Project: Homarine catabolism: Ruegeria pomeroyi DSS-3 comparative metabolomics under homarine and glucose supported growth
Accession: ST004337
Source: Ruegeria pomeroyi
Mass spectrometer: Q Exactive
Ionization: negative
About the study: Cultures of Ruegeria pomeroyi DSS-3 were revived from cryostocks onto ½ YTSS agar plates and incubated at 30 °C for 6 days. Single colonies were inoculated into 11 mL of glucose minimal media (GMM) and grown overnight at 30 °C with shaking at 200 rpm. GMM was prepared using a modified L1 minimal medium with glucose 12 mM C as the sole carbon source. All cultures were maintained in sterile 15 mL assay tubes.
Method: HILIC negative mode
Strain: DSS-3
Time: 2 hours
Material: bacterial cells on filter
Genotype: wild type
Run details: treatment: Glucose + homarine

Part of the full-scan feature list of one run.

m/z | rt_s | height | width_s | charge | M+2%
116.927 | 326 | 4.5e5 | 111 | - | -
91.029 | 338 | 5.6e5 | 15 | - | -
156.012 | 351 | 6.4e6 | 26 | 1 | 5
98.948 | 351 | 5.1e5 | 38 | - | -
75.007 | 352 | 1.5e6 | 149 | - | -
80.964 | 353 | 8.3e5 | 34 | - | -
95.979 | 355 | 5.7e5 | 196 | - | -
139.058 | 364 | 4.1e5 | 25 | 1 | -
107.035 | 376 | 1.9e6 | 4 | - | -
109.039 | 376 | 1.1e6 | 7 | - | -
121.051 | 376 | 7.1e5 | 4 | - | -
82.040 | 376 | 6.5e5 | 7 | - | -
91.029 | 376 | 6.0e5 | 15 | - | -
120.056 | 376 | 4.9e5 | 5 | - | -
145.051 | 376 | 4.8e5 | 6 | - | -
163.062 | 376 | 4.0e5 | 5 | - | -
133.051 | 376 | 4.0e5 | 5 | - | -
92.024 | 376 | 4.0e5 | 7 | - | -
148.051 | 376 | 3.8e5 | 5 | - | -
136.051 | 376 | 3.7e5 | 5 | - | -
98.948 | 387 | 3.9e5 | 30 | - | -
83.024 | 388 | 1.7e6 | 5 | 1 | -
82.029 | 388 | 4.2e5 | 4 | - | -
68.013 | 388 | 3.8e5 | 4 | - | -
107.035 | 394 | 1.4e6 | 5 | - | -
121.051 | 394 | 6.6e5 | 3 | - | -
136.051 | 394 | 3.5e5 | 4 | - | -
75.008 | 399 | 1.1e6 | 14 | 1 | -
109.040 | 406 | 4.8e5 | 19 | 1 | -
81.045 | 410 | 7.7e5 | 42 | - | -
98.948 | 412 | 3.9e5 | 6 | - | -
75.008 | 417 | 1.0e6 | 17 | - | -
75.008 | 429 | 8.7e5 | 39 | - | -
107.035 | 437 | 8.7e5 | 36 | - | -
98.948 | 454 | 3.9e5 | 25 | - | -
61.987 | 455 | 3.0e6 | 157 | - | -
128.034 | 467 | 1.2e6 | 22 | - | -
162.041 | 472 | 3.6e5 | 21 | - | -
98.948 | 474 | 3.8e5 | 39 | - | -
109.040 | 475 | 5.8e5 | 63 | - | -
